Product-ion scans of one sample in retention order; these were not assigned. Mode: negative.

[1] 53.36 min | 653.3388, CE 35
Vs [>60%]: m/z 477.3455
M [5-25%]: m/z 635.3350, 591.3184
W [<5%]: m/z 634.4244, 609.3104, 593.4254, 475.6919, 459.4093, 315.2310

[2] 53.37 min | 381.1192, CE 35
Vs [>60%]: m/z 363.2376, 219.1485
S [25-60%]: m/z 337.3833, 176.8416
M [5-25%]: m/z 364.3138, 352.8737, 350.7497, 347.0030, 319.2865, 307.2866, 301.3633, 284.9697, 231.0904, 168.9645

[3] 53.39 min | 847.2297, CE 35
Vs [>60%]: m/z 803.2580
M [5-25%]: m/z 829.4156
W [<5%]: m/z 828.6503, 815.0968, 813.6321, 785.3676, 771.3763, 756.9296, 691.2925, 671.6318, 670.9847, 653.6326, 597.1892, 545.2097

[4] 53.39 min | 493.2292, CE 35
Vs [>60%]: m/z 448.2425
M [5-25%]: m/z 331.4044
W [<5%]: m/z 476.4217, 475.4908, 474.3476, 471.9263, 458.3001, 450.2800, 332.2865, 301.3467

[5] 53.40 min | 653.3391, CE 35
Vs [>60%]: m/z 477.3038
M [5-25%]: m/z 635.3851, 591.4099
W [<5%]: m/z 634.2724, 609.4120, 475.4403, 459.3464, 315.3837

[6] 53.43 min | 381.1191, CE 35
Vs [>60%]: m/z 363.1325, 177.1216
S [25-60%]: m/z 337.2870, 219.1460
M [5-25%]: m/z 366.1524, 361.1208, 351.2285, 343.3970, 339.0404, 298.3651, 275.2742, 270.2259, 187.2415, 183.0399

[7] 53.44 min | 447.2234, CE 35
Vs [>60%]: m/z 148.8634
S [25-60%]: m/z 315.1308, 191.0166, 130.9848
M [5-25%]: m/z 316.1055, 310.7199, 251.0514, 233.1252, 221.1411, 192.0091, 179.0169, 160.9500, 149.9860, 143.1198

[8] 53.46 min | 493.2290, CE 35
Vs [>60%]: m/z 448.3251
M [5-25%]: m/z 476.3881, 450.1700, 332.2202, 331.3716
W [<5%]: m/z 474.3187, 466.2791, 451.2171, 434.3362, 432.2950, 358.0658, 328.1407, 313.1154, 221.8200

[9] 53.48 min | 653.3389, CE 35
Vs [>60%]: m/z 477.3923
M [5-25%]: m/z 635.3565, 609.3452, 591.4277
W [<5%]: m/z 634.3527, 573.4004, 475.4454, 459.2420, 315.2870

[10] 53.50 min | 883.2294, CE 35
Vs [>60%]: m/z 839.0667
M [5-25%]: m/z 675.1714, 325.2186, 291.2088
W [<5%]: m/z 865.2262, 864.4228, 860.0463, 802.2231, 797.2590, 745.3497, 601.3326, 600.3390, 575.4537, 367.1686

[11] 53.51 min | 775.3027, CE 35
Vs [>60%]: m/z 731.2461
W [<5%]: m/z 757.0432

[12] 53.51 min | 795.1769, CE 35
Vs [>60%]: m/z 751.3635, 750.6890
S [25-60%]: m/z 777.4653, 762.3475
M [5-25%]: m/z 776.6521, 763.2691, 721.1265, 709.3677, 676.4160, 675.3420, 651.4911, 619.1850, 618.4296, 563.3748

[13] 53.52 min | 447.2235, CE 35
Vs [>60%]: m/z 431.3821, 287.3041, 148.8885
S [25-60%]: m/z 429.9557, 404.2623, 388.2214, 316.1803, 315.0858, 293.0649, 251.1584, 191.0164, 160.9470
M [5-25%]: m/z 149.9672, 130.9624

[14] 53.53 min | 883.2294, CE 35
Vs [>60%]: m/z 839.1566
M [5-25%]: m/z 675.1276, 324.9773, 291.1658
W [<5%]: m/z 865.1571, 864.3019, 851.4731, 823.4055, 820.4387, 797.1281, 707.4603, 600.7329, 575.3902, 513.0599

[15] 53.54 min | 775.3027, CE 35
Vs [>60%]: m/z 731.2958
W [<5%]: m/z 757.2440, 599.4085

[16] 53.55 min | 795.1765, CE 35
Vs [>60%]: m/z 751.1568
S [25-60%]: m/z 750.4717
M [5-25%]: m/z 777.2369, 776.2853, 772.8688, 763.4818, 762.1805, 733.0156, 651.5499, 619.3508, 618.4167, 563.3555, 491.1033, 417.3835

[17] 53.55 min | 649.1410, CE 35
Vs [>60%]: m/z 606.2258, 473.2874
S [25-60%]: m/z 631.5463, 608.0443, 590.3937, 589.4775, 314.2253, 313.0516
M [5-25%]: m/z 632.5422, 628.0543, 614.4142, 574.3589, 488.2582, 474.3581

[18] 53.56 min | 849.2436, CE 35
Vs [>60%]: m/z 805.1983
S [25-60%]: m/z 653.1426
M [5-25%]: m/z 831.4254, 830.6638, 707.2330
W [<5%]: m/z 801.2632, 673.4781, 651.1934, 563.2563, 545.1818, 315.2275

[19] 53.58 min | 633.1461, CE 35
Vs [>60%]: m/z 615.3301, 614.1939, 589.1688
S [25-60%]: m/z 588.5078, 586.3547, 573.2393
M [5-25%]: m/z 597.3227, 596.2703, 591.3306, 590.1089, 572.2769, 571.5084, 570.2615, 469.3127

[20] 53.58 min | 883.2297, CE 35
Vs [>60%]: m/z 839.0964
M [5-25%]: m/z 838.4597, 675.1912, 325.1556, 291.1077
W [<5%]: m/z 865.2708, 864.2695, 821.4462, 797.0069, 707.4577, 367.0774

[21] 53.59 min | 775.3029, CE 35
Vs [>60%]: m/z 731.2658
W [<5%]: m/z 757.4116, 599.3982

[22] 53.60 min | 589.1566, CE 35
Vs [>60%]: m/z 253.0484
M [5-25%]: m/z 547.0374, 295.1387
W [<5%]: m/z 529.2408, 457.1258, 270.1698, 269.0067, 267.1845

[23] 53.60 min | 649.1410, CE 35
Vs [>60%]: m/z 631.2864, 606.2843, 590.2068, 473.2153
S [25-60%]: m/z 632.1248, 618.7119, 605.4341, 589.4473, 474.4162, 314.1098, 313.3046
M [5-25%]: m/z 607.2514, 546.2130, 504.3307

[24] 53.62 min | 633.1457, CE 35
Vs [>60%]: m/z 589.1437
S [25-60%]: m/z 614.1957
M [5-25%]: m/z 615.2903, 588.4836, 586.4952, 573.2698, 572.2477, 469.1660
W [<5%]: m/z 596.3555, 591.1895, 587.5998, 585.7488, 571.3207, 570.3060

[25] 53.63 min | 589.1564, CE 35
Vs [>60%]: m/z 253.0491
M [5-25%]: m/z 547.2628, 295.0636
W [<5%]: m/z 546.3956, 529.1457, 457.0629, 267.1171

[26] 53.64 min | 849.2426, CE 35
Vs [>60%]: m/z 805.3102
M [5-25%]: m/z 831.3121, 653.1434
W [<5%]: m/z 830.6224, 803.6290, 801.0961, 789.4494, 707.2870, 673.5228, 672.5339, 597.1116, 587.1521, 545.2993

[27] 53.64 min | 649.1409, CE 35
Vs [>60%]: m/z 473.3091
S [25-60%]: m/z 632.2803, 606.3298, 517.4850, 474.2610, 314.1586, 313.1857
M [5-25%]: m/z 631.1762, 614.1819, 608.3087, 605.1743, 590.4209, 589.7713, 587.4634

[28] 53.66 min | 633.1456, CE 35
Vs [>60%]: m/z 589.1600
M [5-25%]: m/z 615.2932, 614.2380, 573.3318
W [<5%]: m/z 591.1854, 590.3590, 586.3437, 572.2752, 571.3069, 570.2545, 545.1675, 507.2670, 470.3413, 469.1765

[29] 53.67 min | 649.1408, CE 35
Vs [>60%]: m/z 605.1205
S [25-60%]: m/z 589.2391, 588.2308, 473.4525, 313.2379
M [5-25%]: m/z 631.2293, 630.2123, 617.2120, 607.1918, 606.1583, 587.5636, 472.7741
W [<5%]: m/z 529.3571, 522.2755

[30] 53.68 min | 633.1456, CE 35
Vs [>60%]: m/z 616.3347, 615.2405, 587.3845, 574.3914, 573.3450
S [25-60%]: m/z 613.2581, 601.3753, 597.2286, 589.2601, 570.9669, 546.2285, 517.5643, 510.1845, 296.1664

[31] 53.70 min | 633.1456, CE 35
Vs [>60%]: m/z 616.1941, 615.3093, 574.3219, 573.3883
S [25-60%]: m/z 606.5159, 587.3707, 529.9127, 501.3770, 449.2297, 285.2340
M [5-25%]: m/z 623.7189, 597.5159, 588.2263, 540.1136

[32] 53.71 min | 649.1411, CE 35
Vs [>60%]: m/z 605.1668, 473.3257
S [25-60%]: m/z 606.2240, 589.2888, 588.2342, 313.1919
M [5-25%]: m/z 631.2093, 630.2530, 616.3333, 613.3682, 607.1678, 604.1005, 587.3729, 586.2639

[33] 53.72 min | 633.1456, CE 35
Vs [>60%]: m/z 299.0674
M [5-25%]: m/z 617.3696, 593.2277, 575.1077, 284.0992
W [<5%]: m/z 616.4690, 598.8557, 572.1108, 503.1204, 427.2909, 417.2438, 341.0692, 327.3143, 309.0592

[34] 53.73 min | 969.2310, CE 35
Vs [>60%]: m/z 925.1292, 881.1608
S [25-60%]: m/z 951.4753, 950.4109, 924.4648, 367.0800
M [5-25%]: m/z 953.3235, 937.4424, 921.8036, 909.4081, 848.1554, 838.4079, 825.3940, 709.1529

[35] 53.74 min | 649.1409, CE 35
Vs [>60%]: m/z 605.2216, 473.3718
S [25-60%]: m/z 631.3112, 589.2274, 588.2943, 313.2546
M [5-25%]: m/z 630.4103, 613.2435, 607.1774, 606.2338, 587.4805, 586.6752, 472.5211, 355.0575

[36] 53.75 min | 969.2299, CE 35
Vs [>60%]: m/z 925.2022
S [25-60%]: m/z 951.3317, 881.0594, 631.6454
M [5-25%]: m/z 950.2526, 922.8755, 889.1963, 883.4556, 849.2471, 823.1895, 805.3435, 709.3511, 693.9862, 291.1338

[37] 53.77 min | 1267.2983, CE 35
Vs [>60%]: m/z 1222.2366, 1106.8291
S [25-60%]: m/z 1216.2825, 1138.2263, 1081.1199, 1021.7062, 919.7129, 726.2154, 701.4512, 599.4873, 564.2358
M [5-25%]: m/z 1082.2192, 908.6517, 815.2955

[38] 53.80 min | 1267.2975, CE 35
Vs [>60%]: m/z 1222.2922, 1106.8179
S [25-60%]: m/z 1248.3188, 1219.6581
M [5-25%]: m/z 1236.4092, 1199.9971, 1178.2882, 1160.8132, 1143.4109, 1068.6785, 722.7108, 590.1530, 564.3962, 427.5200

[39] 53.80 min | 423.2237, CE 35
Vs [>60%]: m/z 291.2452
M [5-25%]: m/z 160.9438
W [<5%]: m/z 293.1163, 233.1212, 158.9529

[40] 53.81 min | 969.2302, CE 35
Vs [>60%]: m/z 933.2365, 926.1887
S [25-60%]: m/z 952.5220, 882.4236, 853.3549, 632.5396, 631.6032, 613.8240, 291.3039
M [5-25%]: m/z 880.4276, 864.0795, 660.3661, 573.9284, 343.1346

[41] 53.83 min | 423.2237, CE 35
Vs [>60%]: m/z 291.1469
M [5-25%]: m/z 161.0867
W [<5%]: m/z 293.1051, 233.1156, 159.0494, 143.0150, 125.0050

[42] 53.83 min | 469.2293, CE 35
Vs [>60%]: m/z 423.2497
W [<5%]: m/z 325.0013

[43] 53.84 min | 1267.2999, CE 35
Vs [>60%]: m/z 1106.7588
S [25-60%]: m/z 1248.5166, 1234.9020, 1222.1705
M [5-25%]: m/z 1244.5607, 1236.6755, 1230.6732, 1219.0552, 1217.4753, 1216.3988, 1204.3250, 1061.0613, 796.8394, 671.4825

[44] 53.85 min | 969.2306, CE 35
Vs [>60%]: m/z 925.8528, 631.4055
S [25-60%]: m/z 952.4529, 896.9816, 608.3895, 501.8818
M [5-25%]: m/z 919.4790, 881.7841, 813.3238, 803.6251, 775.5971, 689.2798, 532.1622, 456.6566

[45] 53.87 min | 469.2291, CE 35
Vs [>60%]: m/z 423.3271
W [<5%]: m/z 325.1147

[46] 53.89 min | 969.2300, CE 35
Vs [>60%]: m/z 952.4741, 937.4843, 909.3834, 741.3149, 632.3395, 292.2989
S [25-60%]: m/z 939.3662, 920.1550, 882.3853, 839.3548, 747.9473, 631.2568, 578.0366, 520.6659

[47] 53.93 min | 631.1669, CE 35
Vs [>60%]: m/z 469.1058
S [25-60%]: m/z 613.3890, 569.2592, 487.2253
M [5-25%]: m/z 612.6920, 587.4108, 586.7684, 571.2404, 529.1612, 467.1649, 409.1347, 405.1501, 325.0842, 323.1356

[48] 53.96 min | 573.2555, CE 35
Vs [>60%]: m/z 529.1055
S [25-60%]: m/z 537.1086
M [5-25%]: m/z 555.3992, 554.7479, 527.2711, 513.1458, 455.2078
W [<5%]: m/z 545.1881, 487.1135, 473.0383, 436.9330, 399.1583, 225.1611, 175.0912

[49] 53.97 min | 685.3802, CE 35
Vs [>60%]: m/z 523.3065
M [5-25%]: m/z 477.4525
W [<5%]: m/z 667.3834, 641.1208, 521.2962, 505.5947, 487.4498

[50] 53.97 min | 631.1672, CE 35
Vs [>60%]: m/z 469.1628
S [25-60%]: m/z 613.1768, 569.1980, 487.2251
M [5-25%]: m/z 587.2691, 529.0925, 467.1781, 405.1691, 325.2762
W [<5%]: m/z 589.2380, 571.2518, 525.1871, 323.1660, 287.0821

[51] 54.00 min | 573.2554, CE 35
Vs [>60%]: m/z 529.1682
M [5-25%]: m/z 555.2740, 537.1921, 527.1293, 513.2978
W [<5%]: m/z 554.6078, 487.2476, 485.4030, 473.1144, 455.3252, 365.0074, 335.0140, 174.9832, 173.0897

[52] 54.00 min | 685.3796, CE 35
Vs [>60%]: m/z 523.3563
M [5-25%]: m/z 477.4473
W [<5%]: m/z 667.3130, 641.0448, 521.3823, 505.4089, 343.3123

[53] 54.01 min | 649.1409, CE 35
Vs [>60%]: m/z 631.3476, 473.3203
S [25-60%]: m/z 632.3021, 606.3217, 474.4142
M [5-25%]: m/z 613.8890, 608.1606, 605.3447, 587.5283, 532.2487, 517.3469, 314.2330, 313.1149, 297.9372

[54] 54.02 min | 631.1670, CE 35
Vs [>60%]: m/z 469.1232
S [25-60%]: m/z 569.2261, 487.1456
M [5-25%]: m/z 613.3685, 612.7615, 587.2961, 529.2578, 467.2533, 325.1732
W [<5%]: m/z 571.1626, 525.2735, 405.2581, 365.2147, 287.1639

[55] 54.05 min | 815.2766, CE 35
Vs [>60%]: m/z 507.1483
S [25-60%]: m/z 549.1898
M [5-25%]: m/z 651.2028, 633.1210, 591.2811, 587.2918, 573.3087, 563.1732, 545.1873, 343.2286
W [<5%]: m/z 605.0863, 489.1306, 283.0569, 241.1813

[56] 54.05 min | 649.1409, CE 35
Vs [>60%]: m/z 606.2213
S [25-60%]: m/z 632.3093, 631.1696, 474.4474, 473.2829
M [5-25%]: m/z 628.0146, 619.5490, 617.1536, 614.4398, 605.3350, 589.4782, 500.2680, 499.1713, 313.1688

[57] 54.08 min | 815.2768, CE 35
Vs [>60%]: m/z 507.2622
S [25-60%]: m/z 549.2648
M [5-25%]: m/z 651.2778, 633.2258, 591.2684, 587.1962, 573.3052, 563.1982, 343.1584
W [<5%]: m/z 605.3167, 545.1667, 489.2249, 283.0802, 241.1812

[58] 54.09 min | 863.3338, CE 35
Vs [>60%]: m/z 545.2052
S [25-60%]: m/z 845.2399, 803.2076, 563.1782, 269.0508
M [5-25%]: m/z 593.4055, 317.2592
W [<5%]: m/z 819.2322, 801.2575, 743.3776, 575.3016, 431.3155, 299.1667, 257.2995

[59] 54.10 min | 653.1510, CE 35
Vs [>60%]: m/z 353.1782
S [25-60%]: m/z 299.0541
M [5-25%]: m/z 461.1744, 447.1357, 339.1671, 285.0707, 284.0241, 209.1672, 191.0981
W [<5%]: m/z 635.3187, 608.2629, 477.3629, 367.2003, 271.1746

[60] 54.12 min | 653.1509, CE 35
Vs [>60%]: m/z 353.0756
S [25-60%]: m/z 299.1074
M [5-25%]: m/z 461.1339, 447.1180, 285.1754, 284.1198
W [<5%]: m/z 509.1226, 477.4497, 339.2322, 283.0574, 271.0855, 251.1500, 209.0895, 191.0900

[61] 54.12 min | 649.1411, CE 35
Vs [>60%]: m/z 605.1257
M [5-25%]: m/z 631.2612, 630.2693, 606.1711, 589.0923, 588.2188, 499.0833, 481.2354, 313.2192
W [<5%]: m/z 626.6916, 612.5114, 607.1804, 587.1566, 473.4557

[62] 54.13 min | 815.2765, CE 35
Vs [>60%]: m/z 507.2220
S [25-60%]: m/z 549.2371
M [5-25%]: m/z 651.2406, 591.1887, 587.1530, 343.2484
W [<5%]: m/z 771.2570, 633.3008, 615.2452, 573.3425, 563.0603, 545.2820, 489.2925, 283.1550

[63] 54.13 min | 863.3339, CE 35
Vs [>60%]: m/z 545.2820
S [25-60%]: m/z 845.2232, 803.3763, 563.1845, 269.0233
M [5-25%]: m/z 593.3684, 317.2833
W [<5%]: m/z 827.2803, 743.2829, 575.2796, 431.1442, 311.0509, 299.2293, 257.1783

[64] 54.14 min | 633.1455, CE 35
Vs [>60%]: m/z 589.2266
S [25-60%]: m/z 615.3050, 614.4247, 610.7463, 545.2128, 471.1817
M [5-25%]: m/z 601.4107, 587.6160, 573.3491, 571.3182, 507.4367, 487.5571, 470.1961, 469.1855

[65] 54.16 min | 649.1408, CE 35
Vs [>60%]: m/z 605.1336
S [25-60%]: m/z 499.0750
M [5-25%]: m/z 631.3900, 630.3095, 607.3660, 606.1920, 589.2780, 588.2310, 587.2780, 481.1503, 473.4465, 313.1943
W [<5%]: m/z 613.3254, 545.7335

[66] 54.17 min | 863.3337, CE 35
Vs [>60%]: m/z 545.1556
S [25-60%]: m/z 845.3755, 803.2082, 563.2156, 269.0896
M [5-25%]: m/z 593.3051, 317.1966
W [<5%]: m/z 827.3261, 801.4150, 743.3029, 575.4102, 431.2397, 299.1777, 257.2197

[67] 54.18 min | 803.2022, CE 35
Vs [>60%]: m/z 759.1998, 587.1293
S [25-60%]: m/z 605.2011
M [5-25%]: m/z 785.2089, 701.1933, 659.4090, 545.2756
W [<5%]: m/z 785.8867, 761.3113, 741.3768, 717.2155, 617.2231, 563.3410, 269.0557

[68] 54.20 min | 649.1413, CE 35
Vs [>60%]: m/z 605.0947
S [25-60%]: m/z 499.1863, 481.1355
M [5-25%]: m/z 631.3259, 630.1271, 607.2762, 606.3661, 589.2711, 588.2894, 587.0222, 313.2466
W [<5%]: m/z 568.8042, 472.9400, 455.1801

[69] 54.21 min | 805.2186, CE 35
Vs [>60%]: m/z 761.3494
M [5-25%]: m/z 760.6585, 605.3181, 588.2095, 587.2374
W [<5%]: m/z 787.1677, 786.3686, 782.4531, 762.8024, 759.5299, 607.1703, 606.3127, 589.3245, 269.1453

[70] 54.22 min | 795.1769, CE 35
Vs [>60%]: m/z 751.1374
W [<5%]: m/z 777.2523, 772.6675, 733.9510, 731.3154, 721.9913, 708.8951, 657.3326, 651.3804, 629.3339, 618.4258

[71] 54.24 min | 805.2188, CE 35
Vs [>60%]: m/z 761.2393
W [<5%]: m/z 787.4199, 606.2762, 589.3154, 588.2308, 587.1777

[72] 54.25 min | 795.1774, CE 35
Vs [>60%]: m/z 751.0452
M [5-25%]: m/z 777.3253, 651.4593
W [<5%]: m/z 776.4046, 751.7687, 749.0608, 709.1787, 708.0913, 703.5093, 693.0777, 657.3112, 587.2863, 545.2720, 475.1337

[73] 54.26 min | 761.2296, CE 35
Vs [>60%]: m/z 587.2134
S [25-60%]: m/z 605.1752
M [5-25%]: m/z 269.1459
W [<5%]: m/z 743.4058, 719.2171, 606.1455, 588.2122, 545.1331, 473.1753

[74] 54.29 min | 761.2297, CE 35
Vs [>60%]: m/z 587.2235
S [25-60%]: m/z 605.1392
M [5-25%]: m/z 269.1560
W [<5%]: m/z 719.1903, 701.3367, 606.1415, 588.1828, 491.3749, 473.2145

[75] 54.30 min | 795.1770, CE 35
Vs [>60%]: m/z 751.2983
M [5-25%]: m/z 777.5200, 776.4584, 750.5505, 721.0886, 693.4260, 657.3120, 651.3851, 545.1005
W [<5%]: m/z 762.8693, 709.3313, 619.5859, 596.1152, 485.0469

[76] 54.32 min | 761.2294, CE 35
Vs [>60%]: m/z 587.1844
S [25-60%]: m/z 605.1492
M [5-25%]: m/z 269.1126
W [<5%]: m/z 743.2936, 719.1636, 701.2686, 491.2808, 473.1637

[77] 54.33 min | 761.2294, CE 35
Vs [>60%]: m/z 588.1702, 587.1790
S [25-60%]: m/z 606.2747, 605.1270
M [5-25%]: m/z 269.0282
W [<5%]: m/z 744.3141, 720.2652, 719.1684, 702.2618, 701.2082, 491.3145, 474.1627, 473.2056, 270.1436

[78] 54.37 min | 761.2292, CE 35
Vs [>60%]: m/z 588.1365
S [25-60%]: m/z 606.1342, 587.1707
M [5-25%]: m/z 605.1642, 269.0410
W [<5%]: m/z 744.2621, 720.1454, 702.4300, 474.2176, 473.2870, 270.0958

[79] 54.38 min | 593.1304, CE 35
Vs [>60%]: m/z 285.0975
M [5-25%]: m/z 587.2345, 572.4568, 447.1805, 399.0688, 284.2530, 269.0979
W [<5%]: m/z 581.2299, 569.1761, 545.2758, 527.3587, 417.1896, 307.1514, 299.1514

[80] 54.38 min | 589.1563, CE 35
Vs [>60%]: m/z 547.1269, 546.3558, 529.2986, 253.0434
S [25-60%]: m/z 545.1904, 528.6454, 270.1342, 269.0608
M [5-25%]: m/z 571.1714, 488.2701, 295.1296, 284.1275, 271.1092
W [<5%]: m/z 283.0319

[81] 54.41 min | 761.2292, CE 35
Vs [>60%]: m/z 588.2877, 587.2193
S [25-60%]: m/z 606.1702, 605.2057
M [5-25%]: m/z 269.0814
W [<5%]: m/z 744.1839, 720.3023, 719.0909, 702.2843, 701.4103, 474.1275, 473.2805, 270.1358

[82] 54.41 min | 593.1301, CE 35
Vs [>60%]: m/z 285.1107
M [5-25%]: m/z 587.1799, 447.2004, 399.1721, 284.3279, 269.0474
W [<5%]: m/z 581.2480, 572.1653, 545.1288, 417.1927, 307.1947, 299.1040, 257.1636, 255.1700

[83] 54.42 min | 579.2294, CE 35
Vs [>60%]: m/z 535.3539
W [<5%]: m/z 532.3238, 497.7330, 417.2465, 285.0132

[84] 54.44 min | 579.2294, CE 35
Vs [>60%]: m/z 535.2604
W [<5%]: m/z 561.2992, 533.3597, 532.2219, 447.1702, 399.1858, 285.0865

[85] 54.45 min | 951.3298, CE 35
Vs [>60%]: m/z 433.2042
M [5-25%]: m/z 427.2237, 397.1743, 355.1901, 299.1002, 284.1834
W [<5%]: m/z 907.3055, 613.4017, 609.2753, 605.0800, 589.1999, 588.2878, 457.2686, 295.1125

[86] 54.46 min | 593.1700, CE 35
Vs [>60%]: m/z 285.1068
M [5-25%]: m/z 587.2305, 447.1104, 399.1820, 284.2087
W [<5%]: m/z 572.3781, 545.3117, 417.2264, 307.0787, 299.1894, 269.1427, 257.1606, 255.0799, 229.2291

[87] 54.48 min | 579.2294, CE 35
Vs [>60%]: m/z 535.3127
W [<5%]: m/z 560.2830, 533.2620, 532.2940, 285.0190

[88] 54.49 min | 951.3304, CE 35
Vs [>60%]: m/z 433.2397
M [5-25%]: m/z 933.2844, 907.4249, 891.1910, 606.2858, 427.1614, 397.2834, 355.0947, 299.1547, 295.0959, 283.8777
W [<5%]: m/z 775.2742, 588.4412, 363.1267

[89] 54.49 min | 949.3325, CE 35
Vs [>60%]: m/z 587.2030
S [25-60%]: m/z 931.3878, 889.1671, 605.2429
M [5-25%]: m/z 905.2900, 563.2097, 545.1326, 473.2946, 268.9879
W [<5%]: m/z 871.3053, 819.5916, 629.2130, 361.2571, 301.3185

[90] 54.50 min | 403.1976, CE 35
Vs [>60%]: m/z 249.0518
M [5-25%]: m/z 241.2461
W [<5%]: m/z 385.0123, 359.2527, 161.0952, 158.9549

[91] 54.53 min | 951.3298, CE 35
Vs [>60%]: m/z 433.1658
M [5-25%]: m/z 933.3049, 907.2869, 775.2437, 426.9659, 397.2118, 354.9551, 299.0956, 295.1552
W [<5%]: m/z 607.5083, 589.1721, 587.2142, 382.3353, 284.1717

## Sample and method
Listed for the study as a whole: Petroselinum crispum, blank sample
Mass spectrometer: LTQ-FT (Thermo Fisher Scientific)
This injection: cultivar: Paramount; tissue: shoot; organism: Petroselinum crispum
Project: LC-MS analysis of parsley
